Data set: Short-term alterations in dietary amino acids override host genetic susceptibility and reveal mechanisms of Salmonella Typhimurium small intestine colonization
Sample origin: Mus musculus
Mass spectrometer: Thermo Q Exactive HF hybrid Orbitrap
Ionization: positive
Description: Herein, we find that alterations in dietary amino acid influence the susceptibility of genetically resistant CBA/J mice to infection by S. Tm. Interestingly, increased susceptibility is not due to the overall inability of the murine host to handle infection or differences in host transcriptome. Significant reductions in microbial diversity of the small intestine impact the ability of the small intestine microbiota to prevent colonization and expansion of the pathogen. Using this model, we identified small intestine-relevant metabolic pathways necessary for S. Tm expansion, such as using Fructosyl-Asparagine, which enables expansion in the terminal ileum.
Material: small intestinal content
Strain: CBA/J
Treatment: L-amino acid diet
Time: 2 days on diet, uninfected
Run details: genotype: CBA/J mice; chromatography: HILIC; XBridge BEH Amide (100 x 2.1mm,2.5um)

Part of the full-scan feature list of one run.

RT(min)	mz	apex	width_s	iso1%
9.67	386.214	8.0e5	6	16
9.67	513.810	5.2e5	5	-
9.68	118.086	8.6e5	32	-
9.69	333.213	1.6e6	5	-
9.69	513.309	9.9e5	6	17
9.69	408.234	4.4e5	11	-
9.70	521.782	5.6e5	5	57
9.71	257.124	2.0e6	5	13
9.71	319.125	7.1e5	6	14
9.71	267.156	5.1e5	5	14
9.72	562.283	5.5e5	4	37
9.72	846.308	4.9e5	5	-
9.72	982.492	8.2e5	6	90
9.73	219.134	1.1e6	5	12
9.73	347.192	5.0e5	5	21
9.73	835.892	1.1e6	5	78
9.73	304.187	4.6e5	9	16
9.74	324.129	2.3e6	5	13
9.74	331.197	1.5e6	6	16
9.74	364.121	1.2e6	5	13
9.74	336.188	5.6e5	12	25
9.74	836.894	5.2e5	5	-
9.74	982.157	5.5e5	6	-
9.75	232.140	2.3e6	1	-
9.75	415.224	7.3e5	5	39
9.76	346.208	1.1e6	5	16
9.76	489.267	5.1e5	5	26
9.78	248.088	1.7e6	5	10
9.79	596.327	7.2e5	5	29
9.79	314.171	6.9e5	5	15
9.80	397.256	6.2e5	6	19
9.80	74.096	3.6e6	19	-
9.80	243.109	3.4e6	5	10
9.80	213.098	3.3e6	2	-
9.81	523.315	2.9e6	6	34
9.81	359.204	6.7e5	9	-
9.81	344.181	6.2e5	5	18
9.82	213.098	3.8e6	4	8
9.82	319.161	3.1e6	14	14
9.82	416.225	5.3e5	4	19
9.82	358.208	3.7e6	6	16
9.82	74.096	3.5e6	1	-
9.83	399.144	2.5e6	6	17
9.83	337.181	5.0e5	2	-
9.84	448.240	4.4e5	5	27
9.84	286.140	1.3e6	5	14
9.85	303.203	6.4e5	5	17
9.86	456.743	2.3e6	5	42
9.87	710.310	7.8e5	4	-
9.87	275.171	6.1e5	11	-
9.87	285.119	1.1e6	5	-
9.88	347.192	5.1e5	5	20
9.89	118.086	8.7e5	7	7
9.89	175.119	6.8e5	27	-
9.89	74.096	3.6e6	4	-
9.90	337.181	6.4e5	2	19
9.91	337.158	9.7e5	7	-
9.91	337.183	7.7e5	7	16
9.92	509.277	4.4e5	7	46
9.92	472.166	1.1e6	17	-
9.92	300.119	8.0e5	17	-
9.93	270.120	2.9e6	6	12
9.93	314.146	9.4e5	6	11
9.93	684.255	2.2e6	12	29
9.93	833.469	1.1e6	6	-
9.93	780.940	6.5e5	5	78
9.94	319.133	3.8e6	17	-
9.94	337.202	5.1e5	5	-
9.94	555.982	4.9e5	6	97
9.94	293.182	5.4e5	16	-
9.95	833.971	1.0e6	7	54
9.95	74.096	3.5e6	3	-
9.96	399.187	6.9e5	6	25
9.98	276.155	3.2e6	12	-
9.98	654.294	7.1e5	14	-
9.98	332.193	5.7e5	4	13
9.98	335.156	7.2e5	22	-
9.99	337.182	1.1e6	10	13
9.99	535.293	9.6e5	6	62
9.99	361.183	5.2e5	6	20
10.00	290.146	3.4e6	6	12
10.00	910.441	9.7e5	4	-
10.01	337.187	6.5e5	10	13
10.01	333.177	5.1e5	6	-
10.01	360.150	3.8e6	5	15
10.01	337.159	1.3e6	8	-
10.01	343.123	1.0e6	5	15
10.01	607.297	6.8e5	4	23
10.01	376.146	4.5e5	8	18
10.02	243.109	1.7e6	5	12
10.02	285.119	1.3e6	6	-
10.02	337.184	1.4e6	9	16
10.02	156.077	9.9e5	13	-
10.02	910.942	9.2e5	5	55
10.02	607.631	6.8e5	5	-
10.03	475.259	5.6e5	4	47
10.04	683.396	4.5e5	4	77
10.04	519.192	1.3e6	5	24
10.05	262.151	2.4e6	6	11
10.05	563.796	1.3e6	5	63
10.05	277.159	4.5e5	10	-
10.05	536.218	1.5e6	5	23
10.05	267.156	9.3e5	6	13
10.05	291.166	7.2e5	17	-
10.06	205.118	8.8e5	5	10
10.06	262.140	3.3e6	6	-
10.06	339.176	2.8e6	18	-
10.06	204.134	1.4e6	2	-
10.07	74.096	3.3e6	3	-
10.07	305.182	6.9e5	7	-
10.08	271.104	7.6e5	6	13
10.08	265.176	3.8e6	15	13
10.08	289.162	1.4e6	6	-
10.08	84.292	1.4e6	19	-
10.09	130.098	8.9e5	15	7
10.09	303.177	8.2e5	5	12
10.09	84.292	6.2e5	19	-
10.09	488.257	4.9e5	4	-
10.09	74.096	3.2e6	3	-
10.09	338.169	2.9e6	19	-
10.09	673.336	9.7e5	11	37
10.09	419.245	5.1e5	4	42
10.10	729.709	1.0e6	6	68
10.10	390.083	5.6e5	1	-
10.10	310.163	5.1e5	2	-
10.11	337.162	1.4e6	7	-
10.11	388.292	8.1e5	6	-
10.12	275.171	2.2e6	8	-
10.13	729.374	9.4e5	5	43
10.14	685.259	8.8e5	5	-
10.14	360.199	6.8e5	6	-
10.14	359.229	5.5e5	6	21
10.15	309.155	6.6e5	6	-
10.16	684.255	3.4e6	5	-
10.16	337.162	6.0e5	3	-
10.16	676.326	4.5e5	4	31
10.17	310.163	8.7e5	3	-
10.19	838.405	1.2e6	5	84
10.20	309.155	1.0e6	4	-
10.20	309.176	7.6e5	9	-
10.21	310.163	9.7e5	2	-
10.21	291.130	5.5e5	5	-
10.22	401.061	1.5e6	6	-
10.22	389.214	4.5e5	5	18
10.22	362.077	5.0e5	5	-
10.23	309.157	8.6e5	5	-
10.23	224.176	8.0e5	11	17
10.23	74.096	3.4e6	12	-
10.23	309.176	8.8e5	6	-
10.25	84.081	7.3e5	15	-
10.25	777.753	4.7e5	7	-
10.25	320.181	7.6e5	6	-
10.26	273.144	1.4e6	12	-
10.26	310.163	1.0e6	3	-
10.26	595.325	1.0e6	5	57
10.26	77.290	9.6e5	13	-
10.27	617.324	1.2e6	10	-
10.27	331.147	1.2e6	11	15
10.27	291.155	3.4e6	13	14
10.27	332.193	9.7e5	5	16
10.27	289.162	9.0e5	5	11
10.27	346.183	5.2e5	5	-
10.27	77.291	4.6e5	14	-
10.28	311.169	1.8e6	12	-
10.28	310.163	1.0e6	2	-
10.29	430.155	6.1e5	12	-
10.29	411.246	4.7e5	4	-
10.30	279.677	6.7e5	5	26
10.31	319.161	1.2e6	6	13
10.31	390.209	8.2e5	3	-
10.31	308.182	9.5e5	7	30
10.31	118.086	9.1e5	28	-
10.31	363.187	5.1e5	6	18
10.31	447.220	4.8e5	3	19
10.32	406.218	2.5e6	5	18
10.32	162.076	6.2e5	65	-
10.32	291.166	5.3e5	4	12
10.32	447.235	6.1e5	3	23
10.33	335.192	6.0e5	3	19
10.34	572.242	2.3e6	4	22
10.34	82.538	1.7e6	1	-
10.34	377.140	1.3e6	4	16
10.36	73.532	1.3e6	2	-
10.36	123.040	3.3e6	2	-
10.37	94.045	2.0e6	2	-
10.37	171.043	7.3e5	3	-
10.37	82.014	1.8e6	7	-
10.37	109.025	7.9e5	4	-
10.37	146.030	7.2e5	15	-
10.37	153.039	6.7e5	3	-
10.37	83.038	5.5e5	3	-
10.38	224.990	2.4e6	5	10
10.38	73.532	1.8e6	6	-
10.38	182.962	1.3e6	4	-
10.38	423.955	1.3e6	4	-
10.38	283.026	9.7e5	6	26
10.38	268.948	9.1e5	4	-
10.38	445.115	7.7e5	7	-
10.38	425.952	7.5e5	4	43
10.38	410.923	7.3e5	4	-
